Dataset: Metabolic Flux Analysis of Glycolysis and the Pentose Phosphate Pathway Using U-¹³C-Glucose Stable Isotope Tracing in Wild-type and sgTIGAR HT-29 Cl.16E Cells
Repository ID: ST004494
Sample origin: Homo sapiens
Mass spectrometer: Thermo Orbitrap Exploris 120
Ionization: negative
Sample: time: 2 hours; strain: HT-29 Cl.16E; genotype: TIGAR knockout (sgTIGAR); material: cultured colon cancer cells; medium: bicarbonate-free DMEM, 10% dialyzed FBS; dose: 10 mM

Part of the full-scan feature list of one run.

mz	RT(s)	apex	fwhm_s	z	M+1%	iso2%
168.0278	320	1.5e6	1	-	-	-
111.0087	320	9.2e5	1	-	-	-
100.9336	320	8.9e5	1	-	-	-
672.1354	320	5.9e5	3	1	28	-
250.0309	320	4.9e5	2	-	-	-
132.0485	320	4.5e5	1	-	-	-
233.0302	320	4.2e5	1	1	14	-
195.0330	320	2.5e5	1	-	-	-
261.0728	320	1.8e5	1	-	-	-
133.0143	321	1.7e6	4	1	8	-
831.1375	321	1.7e6	2	1	34	39
195.0510	321	1.2e6	4	1	6	-
231.0986	321	8.4e5	2	-	-	-
836.1540	321	6.1e5	2	1	27	35
421.1576	321	4.4e5	2	-	-	-
194.0298	321	4.1e5	5	-	-	-
858.1356	321	3.3e5	2	1	42	42
165.0405	321	2.3e5	5	-	-	-
1024.1607	321	2.2e5	1	-	-	-
853.1187	321	1.1e6	2	1	34	40
314.1189	321	1.1e6	2	-	-	-
809.1552	321	8.8e5	2	1	26	37
113.0155	321	6.1e5	5	-	-	-
375.0187	321	4.0e5	2	-	-	-
308.0987	321	3.8e5	2	-	-	-
316.1256	321	3.5e5	2	-	-	-
186.9808	321	3.1e5	3	-	-	-
184.9709	321	3.1e5	3	-	-	-
194.9969	321	2.6e5	3	-	-	-
1022.1542	321	2.5e5	2	-	-	-
203.0198	321	2.2e5	4	-	-	-
100.9336	321	1.9e6	4	-	-	-
200.9863	321	1.9e6	2	-	-	-
359.0448	321	1.7e6	2	-	-	-
185.9774	321	8.0e5	2	-	-	-
165.9602	321	6.8e5	2	-	-	-
78.9590	321	4.8e5	13	-	-	-
353.0368	321	3.7e5	2	-	-	-
227.9606	321	3.3e5	2	-	-	-
296.1083	321	2.8e5	2	-	-	-
451.0962	321	2.7e5	2	-	-	-
114.0188	321	2.3e5	1	-	-	-
552.0687	321	2.1e5	1	-	-	-
546.0605	321	2.0e5	2	-	-	-
133.0521	321	1.0e6	2	-	-	-
170.0345	321	9.1e5	3	-	-	-
106.0695	321	7.6e5	2	-	-	-
341.0762	321	6.3e5	2	-	-	-
530.0867	321	5.8e5	2	-	-	-
528.0798	321	5.6e5	2	-	-	-
382.1214	321	5.0e5	2	-	-	-
89.0244	321	4.9e5	18	-	-	-
331.0549	321	4.5e5	2	-	-	-
363.0583	321	4.5e5	2	1	39	-
87.0087	321	4.2e5	5	-	-	-
550.0618	321	3.7e5	1	-	-	-
247.9779	321	3.4e5	2	-	-	-
100.0404	321	3.4e5	3	-	-	-
342.0795	321	3.2e5	1	-	-	-
156.9965	321	3.0e5	2	-	-	-
333.0617	321	2.8e5	1	-	-	-
355.0435	321	2.2e5	2	-	-	-
343.0827	321	1.9e5	1	-	-	-
606.8195	321	1.9e5	3	-	-	-
322.1046	321	1.8e5	2	-	-	-
339.0695	322	1.6e6	2	1	26	-
203.0866	322	1.6e6	3	-	-	-
361.0515	322	1.0e6	2	1	29	-
245.9711	322	8.3e5	3	-	-	-
147.0430	322	7.8e5	2	-	-	-
442.0731	322	7.3e5	1	-	-	-
129.0194	322	4.8e5	3	-	-	-
85.0295	322	3.8e5	4	-	-	-
149.0496	322	3.8e5	2	-	-	-
277.9974	322	2.9e5	2	-	-	-
377.0253	322	2.7e5	2	-	-	-
203.0741	322	2.7e5	2	-	-	-
810.1249	322	2.6e5	4	-	-	-
228.0364	322	2.4e5	2	-	-	-
158.9391	322	2.2e5	6	-	-	-
84.0455	322	2.0e5	2	-	-	-
287.9867	322	2.0e5	2	-	-	-
201.0710	322	1.5e6	4	-	-	-
196.0365	322	7.9e5	5	-	-	-
204.0513	322	5.0e5	1	-	-	-
330.0766	322	4.2e5	2	-	-	-
174.9884	322	3.0e5	4	-	-	-
516.0708	322	2.6e5	1	-	-	-
99.9258	322	2.4e5	6	-	-	-
298.1295	322	2.3e5	2	-	-	-
124.0074	322	2.1e5	2	-	-	-
72.9931	322	2.0e5	13	-	-	-
98.0248	322	2.0e5	4	-	-	-
195.0331	322	8.8e5	2	-	-	-
304.0754	322	8.7e5	2	-	-	-
305.0788	322	8.5e5	2	1	35	-
218.0670	322	7.1e5	2	-	-	-
221.0771	322	6.2e5	2	-	-	-
197.0398	322	5.5e5	5	-	-	-
464.0550	322	5.1e5	2	-	-	-
379.1358	322	4.6e5	2	-	-	-
361.0031	322	3.6e5	1	-	-	-
514.0642	322	2.9e5	1	-	-	-
817.1215	322	2.4e5	2	-	-	-
239.0771	322	2.0e5	3	-	-	-
139.9809	322	1.9e5	2	-	-	-
349.0426	322	1.8e5	2	-	-	-
323.0473	322	1.3e6	2	1	17	-
345.0292	322	1.0e6	2	-	-	-
325.0540	322	6.7e5	2	-	-	-
372.9632	322	5.8e5	2	-	-	-
404.5589	322	5.7e5	3	2	27	-
72.0091	322	4.9e5	2	-	-	-
326.0574	322	3.0e5	2	-	-	-
327.0607	322	2.4e5	2	-	-	-
171.0379	322	2.1e5	3	-	-	-
466.0597	322	2.1e5	2	-	-	-
839.1023	322	2.0e5	3	-	-	-
291.0632	323	1.2e6	3	-	-	-
428.0575	323	6.5e5	2	-	-	-
73.0206	323	5.8e5	2	-	-	-
347.0359	323	4.6e5	2	-	-	-
72.0172	323	4.1e5	3	-	-	-
500.0488	323	3.3e5	2	-	-	-
403.5556	323	3.3e5	3	2	72	-
348.0392	323	2.9e5	1	-	-	-
343.0194	323	2.8e5	2	-	-	-
502.0555	323	2.7e5	2	-	-	-
74.0239	323	2.1e5	3	-	-	-
154.9986	323	3.7e5	2	-	-	-
70.0299	323	2.9e5	2	-	-	-
321.9854	323	2.9e5	1	-	-	-
450.0396	323	2.7e5	2	-	-	-
144.9792	323	2.6e5	2	-	-	-
808.1186	323	1.9e5	2	-	-	-
118.0138	323	1.3e6	3	-	-	-
195.0331	323	8.3e5	2	-	-	-
125.9653	323	7.5e5	2	-	-	-
117.0298	323	6.1e5	2	1	12	-
292.0666	323	5.4e5	3	-	-	-
119.0171	323	3.7e5	2	-	-	-
136.0417	323	3.3e5	4	-	-	-
444.0761	323	2.8e5	2	-	-	-
510.0215	323	2.6e5	2	-	-	-
641.0536	323	2.5e5	3	-	-	-
259.0129	323	2.1e5	2	-	-	-
331.0136	323	1.9e6	3	1	16	-
311.0384	323	1.0e6	2	-	-	-
333.0204	323	9.1e5	3	-	-	-
112.0122	323	6.8e5	5	-	-	-
312.0417	323	5.5e5	2	-	-	-
488.0396	323	4.6e5	2	-	-	-
346.9874	323	3.5e5	3	-	-	-
248.9689	323	3.4e5	2	-	-	-
489.0431	323	3.0e5	3	-	-	-
665.0412	323	2.9e5	2	1	66	51
348.9941	323	2.8e5	2	-	-	-
293.0699	323	2.7e5	2	-	-	-
313.0451	323	2.7e5	2	-	-	-
214.0208	323	2.6e5	4	-	-	-
126.9687	323	2.5e5	3	-	-	-
644.0627	323	2.2e5	2	-	-	-
284.0541	323	2.1e5	2	-	-	-
92.0344	323	2.0e5	8	-	-	-
189.0041	323	2.0e5	4	-	-	-
175.0159	323	1.9e5	2	-	-	-
309.0317	324	1.8e6	2	1	15	7
115.9207	324	9.5e5	3	-	-	-
143.9758	324	6.5e5	2	-	-	-
486.0330	324	5.9e5	2	-	-	-
508.0149	324	3.8e5	3	1	22	-
231.9555	324	3.3e5	3	-	-	-
265.0330	324	6.6e5	3	-	-	-
194.9058	324	5.8e5	1	-	-	-
334.0237	324	5.2e5	3	-	-	-
168.9894	324	4.5e5	9	-	-	-
335.0270	324	2.6e5	2	-	-	-
643.0598	324	2.5e5	3	-	-	-
84.9387	324	2.5e5	4	-	-	-
490.0462	324	2.3e5	2	1	48	-
511.0250	324	2.0e5	2	1	50	-
119.0171	324	1.8e5	2	-	-	-
307.1147	324	1.2e6	3	1	14	-
154.0122	324	5.3e5	5	-	-	-
663.0342	324	2.6e5	3	-	-	-
294.9934	324	1.9e5	4	-	-	-
219.0145	325	2.2e5	2	-	-	-
133.0143	325	1.3e6	1	1	8	-
280.1038	325	3.5e5	3	1	14	-
231.0623	325	2.8e5	2	-	-	-
263.0796	325	2.1e5	2	-	-	-
217.0078	325	1.3e6	2	1	8	26
89.0437	325	7.0e5	2	-	-	-
236.0153	325	6.6e5	5	1	14	25
647.2547	325	3.9e5	3	1	12	-
233.0690	325	2.0e5	3	-	-	-
323.0287	326	5.7e5	2	1	9	13
632.2044	326	5.1e5	3	1	26	-
644.2446	326	4.8e5	3	1	15	17
318.0184	326	2.4e5	5	1	16	-
231.0235	326	2.1e5	2	-	-	-
357.1038	326	3.7e5	4	1	16	-
225.0993	326	1.7e6	3	1	9	-
310.0770	326	2.9e5	2	1	7	-
154.0622	327	4.4e5	8	-	-	-
239.0398	327	1.9e5	8	-	-	-
194.9058	328	1.4e6	5	-	-	-
243.0623	328	2.6e5	2	1	12	-
257.0779	328	1.9e5	2	1	13	-
199.0555	328	2.3e5	3	-	-	-
116.9286	328	8.4e5	3	-	-	-
193.0354	328	3.0e5	3	-	-	-
201.0255	329	1.6e6	7	-	-	-
154.9474	329	1.8e5	8	-	-	-
334.1257	330	7.3e5	3	1	13	-
116.9725	330	2.6e5	5	-	-	-
188.0564	330	2.3e5	2	1	9	-
116.9286	331	8.7e5	2	-	-	-
143.9915	331	5.7e5	7	-	-	-
88.0404	331	3.5e5	8	-	-	-
305.0231	331	3.7e5	7	1	9	-
195.9058	331	2.3e5	10	-	-	-
387.0262	332	2.7e5	7	1	13	-
223.0200	332	2.5e5	8	-	-	-
174.0408	332	1.3e6	2	1	7	8
194.9059	332	1.5e6	5	-	-	-
116.9286	332	8.6e5	4	-	-	-
130.0510	332	1.9e5	2	-	-	-
272.8832	333	1.8e5	9	-	-	-
75.0362	333	4.8e5	1	-	-	-
221.0044	334	1.8e5	2	-	-	-
99.0088	334	8.2e5	1	-	-	-
133.0143	334	5.0e5	6	-	-	-
174.0165	334	2.6e5	2	-	-	-
75.0362	334	8.7e5	1	-	-	-
74.0329	334	7.5e5	2	-	-	-
76.0396	334	2.7e5	2	-	-	-
121.0328	334	2.5e5	2	-	-	-
258.0384	334	8.5e5	2	1	8	-
120.0294	334	7.2e5	2	-	-	-
343.0911	334	6.1e5	1	1	14	-
132.0303	334	5.4e5	3	-	-	-
171.0064	334	4.7e5	2	-	-	-
203.0231	334	2.8e5	18	-	-	-
814.0440	334	2.2e5	4	-	-	-
216.9446	334	1.8e5	1	-	-	-
161.0455	334	1.8e5	3	-	-	-
134.8947	335	7.3e5	3	-	-	-
243.0276	335	2.7e5	1	-	-	-
136.8917	335	2.4e5	4	-	-	-
113.0155	335	2.4e5	2	-	-	-
193.0264	335	1.0e6	2	-	-	-
631.0662	335	5.9e5	3	-	-	-
195.0331	335	4.1e5	2	-	-	-
641.1013	335	3.6e5	3	-	-	-
634.5775	335	3.4e5	2	-	-	-
658.0648	335	3.4e5	3	-	-	-
352.0566	335	2.9e5	2	-	-	-
168.9812	335	2.0e5	2	-	-	-
569.0885	335	1.8e5	2	-	-	-
634.0763	335	1.9e6	3	1	56	-
111.0200	335	9.5e5	2	-	-	-
650.0376	335	9.0e5	3	1	25	-
632.0696	335	8.6e5	2	-	-	-
229.0119	335	6.4e5	2	-	-	-
710.0615	335	5.0e5	3	1	27	-
639.0474	335	3.9e5	2	2	45	-
748.0152	335	3.6e5	3	-	-	-
643.0611	335	3.5e5	2	2	49	-
639.0925	335	3.5e5	3	1	42	-
690.0718	335	2.3e5	2	-	-	-
500.0671	335	2.3e5	2	-	-	-
642.0572	335	2.2e5	2	2	89	-
328.9371	335	2.1e5	1	-	-	-
92.0345	335	2.0e5	15	-	-	-
323.0286	335	2.0e5	2	-	-	-
949.6100	335	1.8e5	2	2	61	-
309.0554	335	1.8e5	2	-	-	-
201.0255	335	1.8e6	9	-	-	-
705.9997	335	1.2e6	1	1	20	6
684.0515	335	7.0e5	2	1	30	-
494.0469	335	6.8e5	2	1	15	-
714.0259	335	6.0e5	1	-	-	-
644.0303	335	6.0e5	3	1	17	-
563.0685	335	5.1e5	2	1	27	-
726.0340	335	3.6e5	2	-	-	-
692.0785	335	3.4e5	2	-	-	-
151.5198	335	3.1e5	2	-	-	-
502.0737	335	2.9e5	2	-	-	-
654.0516	335	2.7e5	2	2	41	-
718.0869	335	2.7e5	3	-	-	-
74.0248	335	2.7e5	6	-	-	-
953.5788	335	2.7e5	2	2	62	-
179.0561	335	2.6e5	7	-	-	-
688.9969	335	2.5e5	2	-	-	-
114.0561	335	2.4e5	14	-	-	-
282.0384	335	2.3e5	5	-	-	-
950.6130	335	2.2e5	1	-	-	-
968.5836	335	2.1e5	2	-	-	-
571.0954	335	2.1e5	2	-	-	-
632.5714	335	2.1e5	2	1	52	-
712.0195	335	1.9e5	1	-	-	-
84.9907	335	1.8e5	2	-	-	-
203.0866	336	1.3e6	2	-	-	-
306.5469	336	1.3e6	2	-	-	-
201.0710	336	7.3e5	2	1	19	26
305.5436	336	6.8e5	2	2	28	-
78.9590	336	6.8e5	2	-	-	-
633.0728	336	6.5e5	3	-	-	-
628.5579	336	4.5e5	2	-	-	-
303.0353	336	3.5e5	2	2	30	-
631.5679	336	2.6e5	2	-	-	-
652.0570	336	2.6e5	2	-	-	-
158.9391	336	2.5e5	2	-	-	-
308.0520	336	1.8e5	1	-	-	-
211.0014	336	1.8e5	2	-	-	-
111.0088	336	1.2e6	3	-	-	-
271.9261	336	1.1e6	1	-	-	-
96.9696	336	1.1e6	2	-	-	-
168.9894	336	4.7e5	12	-	-	-
196.8948	336	3.5e5	2	-	-	-
172.0009	336	3.5e5	1	-	-	-
740.0682	336	3.0e5	3	-	-	-
112.0122	336	2.9e5	1	-	-	-
197.0399	336	2.5e5	2	-	-	-
956.5884	336	2.0e5	2	2	100	-
945.5964	336	2.0e5	2	2	72	-
194.0298	336	1.8e5	2	-	-	-
87.0088	336	1.8e5	2	-	-	-
145.0143	336	1.4e6	2	-	-	-
231.0623	336	9.8e5	1	-	-	-
102.0278	336	6.6e5	2	-	-	-
732.0406	336	5.8e5	4	1	26	-
147.0210	336	3.6e5	2	-	-	-
196.0365	336	3.1e5	3	-	-	-
656.0584	336	3.0e5	3	1	54	-
103.0311	336	2.9e5	1	-	-	-
716.0805	336	2.1e5	3	-	-	-
114.0188	336	1.8e5	3	-	-	-
713.0342	336	1.8e5	3	-	-	-
104.0345	336	1.8e5	2	-	-	-
167.0462	336	2.4e5	2	-	-	-
738.0613	336	1.9e5	3	-	-	-
116.9286	337	8.3e5	3	-	-	-
300.0490	337	9.4e5	3	1	9	-
194.9059	338	1.4e6	5	-	-	-
308.0759	338	2.9e5	3	-	-	-
306.0692	338	2.2e5	3	1	14	-
223.0200	338	2.2e5	4	-	-	-
143.9915	338	4.7e5	4	-	-	-
116.9725	338	2.4e5	4	-	-	-
335.0263	338	2.3e5	2	-	-	-
387.0262	338	1.8e5	5	-	-	-
146.9660	338	1.6e6	4	-	-	-
313.0444	338	1.3e6	2	1	13	3
340.0430	338	3.9e5	2	1	16	7
149.0366	339	3.3e5	1	-	-	-
305.0231	339	2.7e5	5	-	-	-
131.0260	339	2.1e5	1	-	-	-
174.0408	339	2.2e5	2	-	-	-
354.0312	340	2.0e5	2	1	11	-
168.0431	340	9.1e5	2	1	6	-
250.0462	340	2.3e5	2	1	8	-
78.9590	340	1.7e6	2	-	-	-
116.9286	340	7.6e5	2	-	-	-
366.9908	340	2.2e5	8	-	-	-
282.9577	341	3.2e5	2	-	-	-
415.0623	341	2.6e5	1	-	-	-
272.8832	341	2.0e5	5	-	-	-
133.0143	341	1.3e6	1	1	7	20
160.0251	341	6.6e5	1	-	-	-
336.0694	341	6.3e5	1	-	-	-
113.0155	341	4.6e5	1	-	-	-
572.9771	341	2.8e5	2	-	-	-
85.0295	341	2.6e5	3	-	-	-
114.0189	341	2.2e5	2	-	-	-
116.0256	341	2.0e5	2	-	-	-
96.9601	341	1.6e6	1	-	-	-
453.0181	341	7.7e5	2	-	-	-
168.9812	341	4.1e5	1	-	-	-
550.9953	341	3.3e5	1	-	-	-
234.0286	341	1.9e5	1	-	-	-
426.0128	341	1.8e6	1	1	13	-
431.0289	341	6.7e5	1	-	-	-
393.1085	341	5.4e5	2	-	-	-
265.1479	341	4.3e5	8	-	-	-
267.9621	341	3.0e5	2	-	-	-
338.9887	342	3.9e5	5	-	-	-
275.0449	342	3.7e5	2	-	-	-
521.9834	342	3.2e5	3	-	-	-
618.7855	342	2.4e5	4	-	-	-
258.9265	342	2.3e5	6	-	-	-
364.0649	342	1.9e5	1	-	-	-
398.8861	342	1.9e6	4	-	-	-
202.9323	342	6.7e5	4	-	-	-
203.0822	342	6.1e5	3	-	-	-
318.9198	342	4.8e5	3	-	-	-
804.2178	342	3.7e5	2	1	35	-
554.7788	342	2.5e5	4	-	-	-
296.8948	342	9.4e5	4	-	-	-
